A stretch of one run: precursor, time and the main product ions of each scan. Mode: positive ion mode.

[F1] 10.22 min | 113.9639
72.9378|100;73.0474|42;90.9482|29;91.0579|56;113.9640|20

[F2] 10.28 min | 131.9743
62.9140|5;71.0848|4;71.9598|4;78.9747|4;80.9934|6;90.9037|20;99.0037|42;104.0090|11;113.9640|5;122.0195|100;126.8307|4

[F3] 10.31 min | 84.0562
53.0195|4;56.0502|4;81.9861|3;84.0562|100

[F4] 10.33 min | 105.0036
68.9828|39;76.9445|2;86.9933|73;105.0037|100

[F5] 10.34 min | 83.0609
53.2775|4;53.3905|4;55.0549|16;61.5292|5;74.3276|5;83.0610|100

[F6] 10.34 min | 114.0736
72.9378|100;73.0475|44;90.9483|30;91.0580|64;96.0813|3;108.9585|3

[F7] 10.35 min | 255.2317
55.9352|5;69.0705|3;81.0706|4;95.0862|6;97.0307|4;121.1012|3;169.9332|5;183.9127|22;195.9128|7;201.9227|6;213.9227|100;231.9333|24;236.9392|10;255.2314|9

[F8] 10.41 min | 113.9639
69.0705|4;72.9378|100;73.0474|48;79.0548|5;90.9482|32;91.0579|61;96.0812|3;113.9641|16

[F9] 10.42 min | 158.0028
54.9476|5;70.9424|12;78.9976|9;95.9739|18;97.0080|17;106.9924|76;111.9687|86;125.0028|100;129.9790|22;139.9632|9;158.0027|4

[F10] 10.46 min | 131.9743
62.9581|3;72.0403|3;72.9377|4;80.9932|6;90.9037|18;97.0081|6;99.0039|41;104.0091|11;122.0196|100

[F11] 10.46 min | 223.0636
61.9128|13;69.9465|15;89.0602|14;113.1425|14;149.0233|48;150.0798|14;186.9184|17;192.0846|18;204.9284|91;207.0318|21;220.8480|23;223.0639|100

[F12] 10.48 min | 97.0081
60.9872|14;69.0454|7;78.9977|35;97.0081|100

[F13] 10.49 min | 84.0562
56.0502|9;62.9162|3;84.0562|100

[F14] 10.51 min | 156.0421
55.9351|5;74.0969|10;82.0144|11;86.9933|9;91.9486|7;100.0249|10;119.9431|9;128.0197|40;135.9453|10;153.9558|12;156.0422|100

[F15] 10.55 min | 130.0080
51.0502|4;68.9525|5;71.9511|4;72.0451|4;78.9976|44;88.9530|12;97.0081|100;102.0131|5;120.0240|29;125.0026|7;130.0081|12

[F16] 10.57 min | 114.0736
72.9378|100;73.0475|52;90.9482|28;91.0579|49

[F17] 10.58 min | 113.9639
72.9378|100;73.0474|46;90.9482|29;91.0579|55;113.9640|14

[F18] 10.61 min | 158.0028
54.9477|6;70.0658|3;70.9425|14;78.9975|13;88.9529|7;95.9739|16;97.0080|23;106.9923|84;111.9687|100;125.0027|97;129.9791|24;139.9635|14;158.0028|7

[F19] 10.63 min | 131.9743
60.0147|4;80.9932|10;90.9038|17;94.1039|4;99.0038|37;104.0090|11;122.0195|100;131.9747|5

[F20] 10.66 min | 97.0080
60.9872|9;69.0454|7;78.9976|43;97.0080|100

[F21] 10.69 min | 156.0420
68.9829|5;82.0143|6;90.9485|6;91.9487|12;100.0248|7;110.0092|10;128.0195|40;130.0631|8;134.8949|5;135.9456|11;145.0749|6;156.0422|100

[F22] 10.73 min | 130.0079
78.9977|38;88.9530|7;97.0080|100;102.0131|6;107.0012|6;120.0238|29

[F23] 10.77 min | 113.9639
72.9378|100;73.0474|57;79.0548|4;90.9482|31;91.0579|58;113.9640|17

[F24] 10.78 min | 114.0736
72.9377|100;73.0474|48;90.9482|28;91.0579|65

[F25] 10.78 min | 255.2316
55.9351|4;81.0704|7;83.0861|4;95.0861|5;121.1014|4;169.9329|9;183.9119|20;195.9115|4;201.9228|5;203.9386|5;213.9227|100;231.9330|29;236.9384|13;255.2317|13

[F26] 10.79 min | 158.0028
54.9475|5;70.9425|9;78.9976|7;88.9530|5;95.9738|15;97.0081|16;106.9923|76;111.9686|92;125.0027|100;129.9791|26;139.9633|11;158.0025|4

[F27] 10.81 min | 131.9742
71.8901|3;80.9930|7;90.9037|11;99.0036|45;104.0092|6;122.0195|100

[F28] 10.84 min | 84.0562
56.0501|11;84.0562|100

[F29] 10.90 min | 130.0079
74.0969|5;78.9977|37;80.0013|4;88.9084|4;88.9533|12;88.9818|4;97.0081|100;102.0225|5;107.0012|5;120.0238|30;120.0533|4;130.0083|9

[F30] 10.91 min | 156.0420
63.0721|5;73.0013|5;74.0972|11;89.9407|7;90.9481|6;100.0250|7;110.0091|12;119.9434|8;128.0196|41;132.9590|5;136.0160|6;138.0139|9;146.0297|8;156.0423|100

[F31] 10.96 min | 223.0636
93.9494|22;128.8456|20;149.0232|55;177.0545|29;204.9283|100;223.0643|97

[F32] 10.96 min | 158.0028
54.9476|8;63.0027|3;70.9425|16;78.9976|10;88.9531|6;95.9739|18;97.0082|18;106.9924|76;111.9687|94;125.0028|100;129.9792|21;139.9633|11;158.0030|4

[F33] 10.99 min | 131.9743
80.9933|8;90.9037|16;97.0078|5;99.0038|41;104.0088|10;121.9759|3;122.0195|100

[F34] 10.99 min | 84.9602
56.9655|56;71.9525|10;72.0948|7;84.9603|100

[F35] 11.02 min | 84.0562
53.0137|3;56.0502|6;64.0782|3;84.0562|100

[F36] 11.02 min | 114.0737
72.9378|100;73.0475|46;79.0548|6;90.9482|30;91.0579|61;108.9587|5

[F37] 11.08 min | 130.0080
78.9976|39;84.0118|5;88.9529|5;88.9908|5;97.0081|100;102.0135|7;102.0224|5;120.0241|27;125.0025|4;130.0081|5

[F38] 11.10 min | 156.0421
72.0326|5;72.9379|7;84.0039|6;90.9481|6;91.9486|6;100.0247|12;110.0088|9;128.0194|33;128.0506|7;146.0296|9;153.9562|9;156.0423|100

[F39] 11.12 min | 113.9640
69.0703|3;72.9378|100;73.0474|47;90.9483|25;91.0579|60;113.9641|18

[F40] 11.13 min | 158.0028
54.9475|5;70.9424|12;78.9976|10;88.9529|5;95.9739|13;97.0081|16;106.9923|66;111.9687|76;125.0027|100;129.9791|22;139.9637|15;158.0029|5

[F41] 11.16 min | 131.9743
80.9934|6;90.9037|16;97.0081|5;99.0038|38;104.0091|9;107.1137|4;122.0195|100

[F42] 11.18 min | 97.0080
60.9871|16;62.0107|4;69.0455|5;78.9977|37;97.0081|100

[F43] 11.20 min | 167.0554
84.9603|100;102.9707|10;130.9652|3;148.9760|7;149.0450|6;167.0556|12

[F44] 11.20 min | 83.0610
50.8833|5;55.0550|17;56.6993|6;60.5717|6;61.1277|6;83.0610|100

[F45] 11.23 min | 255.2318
55.9351|5;81.0705|4;83.0863|3;109.1014|6;169.9329|12;183.9043|3;183.9121|17;195.9121|6;201.9225|6;203.9382|6;213.9226|100;231.9331|23;236.9380|6;255.2316|15

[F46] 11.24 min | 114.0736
72.9378|100;73.0474|50;79.0545|4;90.9482|29;91.0579|60

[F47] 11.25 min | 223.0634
63.9771|21;101.1105|18;102.1352|16;149.0232|38;156.8673|16;161.9719|17;178.9044|17;181.9026|19;204.9282|78;223.0638|100

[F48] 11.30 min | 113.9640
67.0186|3;72.9378|100;73.0474|53;79.0547|5;90.9482|39;91.0579|82;93.9256|3;96.0812|3;113.9640|17

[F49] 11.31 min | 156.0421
68.9550|5;72.9377|5;82.0144|7;83.9123|5;100.0248|13;110.0090|10;112.0527|6;113.9639|5;128.0193|29;135.9455|8;153.9558|7;156.0422|100

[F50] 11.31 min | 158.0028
54.9476|5;70.9425|12;72.9581|4;78.9976|10;88.9529|6;95.9740|14;97.0081|17;106.9924|71;111.9688|90;125.0028|100;129.9792|23;139.9630|12;158.0031|6

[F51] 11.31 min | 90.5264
56.9034|5;56.9655|100;70.0132|6;71.9595|6;72.9378|63;73.0474|65;79.0184|19

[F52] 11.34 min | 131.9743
80.9932|10;90.9038|20;99.0037|47;104.0090|9;122.0195|100

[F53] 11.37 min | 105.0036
54.0111|2;68.9828|38;86.9933|69;105.0037|100

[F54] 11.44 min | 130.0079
57.0704|4;59.0046|3;68.9528|4;74.0241|3;78.9976|34;88.9531|7;97.0081|100;102.0133|11;102.0225|5;120.0238|32;130.0082|7

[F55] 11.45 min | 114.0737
72.9378|100;73.0475|60;90.9482|32;91.0579|64

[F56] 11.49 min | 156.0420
72.9377|6;74.0968|6;82.0144|7;86.9933|7;100.0249|14;105.0034|9;110.0090|6;118.8929|6;128.0196|32;130.0630|9;132.9978|6;135.9455|11;137.9495|7;156.0422|100

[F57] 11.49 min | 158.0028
54.9476|6;70.9424|13;78.9976|10;88.9529|5;95.9739|17;97.0080|19;106.9924|73;111.9687|89;125.0028|100;129.9789|19;139.9633|12;158.0025|4

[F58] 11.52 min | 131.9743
72.9379|4;80.9934|11;90.9039|17;99.0037|48;104.0091|11;122.0195|100

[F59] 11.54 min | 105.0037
68.9828|45;86.9933|82;105.0037|100

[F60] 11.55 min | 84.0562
54.0160|3;56.0502|7;77.0461|3;84.0562|100

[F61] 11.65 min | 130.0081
59.0448|4;78.9977|42;88.9532|12;97.0081|100;120.0241|28;130.0083|6

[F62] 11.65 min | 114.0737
72.9378|100;73.0474|56;79.0547|4;90.9482|31;91.0579|83;96.0812|3

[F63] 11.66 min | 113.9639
72.9378|100;73.0475|50;79.0548|3;90.9482|34;91.0579|68;113.9640|15

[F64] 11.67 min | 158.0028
54.9475|7;63.0028|3;70.9424|8;78.9975|11;88.9528|5;95.9739|15;97.0081|17;106.9924|71;111.9687|80;125.0028|100;129.9792|16;139.9632|11;158.0029|4

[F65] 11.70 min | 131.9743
50.9891|4;63.9110|4;68.0777|4;80.9933|12;87.9045|4;90.9037|19;99.0037|36;104.0091|9;122.0195|100

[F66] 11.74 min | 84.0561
56.0501|12;84.0562|100

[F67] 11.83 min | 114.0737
72.9377|100;73.0474|50;79.0550|5;90.9482|32;91.0579|72

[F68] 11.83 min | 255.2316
55.9350|5;67.0548|4;81.0704|3;95.0861|4;97.1015|4;169.9327|7;183.9124|18;195.9125|6;201.9225|4;213.9227|100;231.9336|22;236.9380|14;237.1855|4;255.2314|9

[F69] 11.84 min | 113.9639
72.9378|100;73.0475|58;79.0550|5;90.9482|25;91.0579|72;113.9640|15

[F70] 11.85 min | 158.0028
54.9477|4;70.9424|14;78.9976|12;88.9529|6;95.9739|16;97.0080|15;106.9923|72;111.9687|88;113.0602|3;125.0027|100;129.9790|21;139.9635|13;158.0030|5

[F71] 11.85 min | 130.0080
68.0496|4;69.0003|4;78.9977|37;86.9977|4;88.9125|4;88.9529|9;97.0081|100;102.0224|6;112.0067|4;120.0238|31;130.0079|9

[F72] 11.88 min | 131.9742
72.9378|4;80.9932|11;90.9038|15;97.0082|5;99.0037|42;104.0091|12;113.9640|4;122.0195|100;129.8476|3

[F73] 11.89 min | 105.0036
68.9828|45;86.9932|80;97.0410|3;105.0036|100

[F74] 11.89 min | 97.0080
55.9352|4;60.9871|12;69.0453|5;78.9976|20;97.0080|100

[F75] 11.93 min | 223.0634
53.9218|19;65.9560|21;111.9622|18;121.1021|20;149.0239|26;156.0132|24;195.0559|25;204.9276|100;207.0328|28;209.0116|41;223.0638|89

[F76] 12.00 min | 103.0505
56.9655|9;60.0451|15;61.0404|4;84.9603|100

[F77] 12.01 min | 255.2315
55.9351|6;67.0548|4;81.0703|4;95.0860|4;169.9329|11;183.9123|21;195.9123|5;201.9228|6;203.9382|6;213.9226|100;231.9333|23;236.9368|13;236.9498|4;255.2321|12

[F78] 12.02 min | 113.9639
72.9378|100;73.0474|62;79.0549|6;90.9482|34;91.0579|72;96.0811|4;113.9639|18

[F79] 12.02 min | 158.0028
54.9476|6;70.9425|11;78.9976|13;88.9530|4;95.9738|11;97.0081|18;106.9923|71;111.9687|77;125.0028|100;129.9791|18;139.9633|11;158.0025|4

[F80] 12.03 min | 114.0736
72.9377|100;73.0474|49;90.9482|31;91.0579|67

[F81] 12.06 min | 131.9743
56.9434|3;80.9931|6;90.9037|13;99.0036|40;104.0089|10;114.1447|3;122.0194|100

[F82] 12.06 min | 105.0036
68.9827|42;75.8896|3;86.9933|88;105.0036|100

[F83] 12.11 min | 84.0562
56.0503|12;71.0900|3;84.0562|100

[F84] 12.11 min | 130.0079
68.9528|5;74.0275|4;78.9976|31;88.9530|11;97.0080|100;100.0244|3;102.0132|7;102.0223|7;109.0062|4;120.0238|33;130.0080|7

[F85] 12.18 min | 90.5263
56.9655|100;70.0134|8;72.9378|42;73.0475|40;79.0185|21;85.0120|3

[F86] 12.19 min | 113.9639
72.9378|100;73.0474|64;79.0549|4;90.9482|42;91.0579|91;113.9639|17

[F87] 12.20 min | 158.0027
54.9475|5;70.9424|11;72.9580|3;78.9977|11;88.9528|4;95.9739|10;97.0080|15;106.9923|64;111.9687|75;125.0027|100;129.9791|18;139.9631|10;158.0030|4

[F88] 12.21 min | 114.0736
72.9378|100;73.0474|50;79.0548|3;90.9482|35;91.0579|68

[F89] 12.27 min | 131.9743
74.0074|4;80.9933|10;90.9038|19;97.0081|4;99.0038|35;104.0092|11;108.9141|4;113.9637|4;122.0195|100

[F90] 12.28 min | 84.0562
56.0501|7;66.0688|4;84.0562|100

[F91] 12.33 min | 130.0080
60.9871|4;78.9976|36;88.9532|6;88.9908|3;97.0081|100;102.0136|5;102.0222|4;120.0237|29;130.0082|7

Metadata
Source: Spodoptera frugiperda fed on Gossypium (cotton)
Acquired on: Q Exactive
Preparation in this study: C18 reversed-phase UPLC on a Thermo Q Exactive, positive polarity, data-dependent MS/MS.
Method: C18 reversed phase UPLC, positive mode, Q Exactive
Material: larval faeces
Dataset: Massive Cotton pos gutcontent faeces
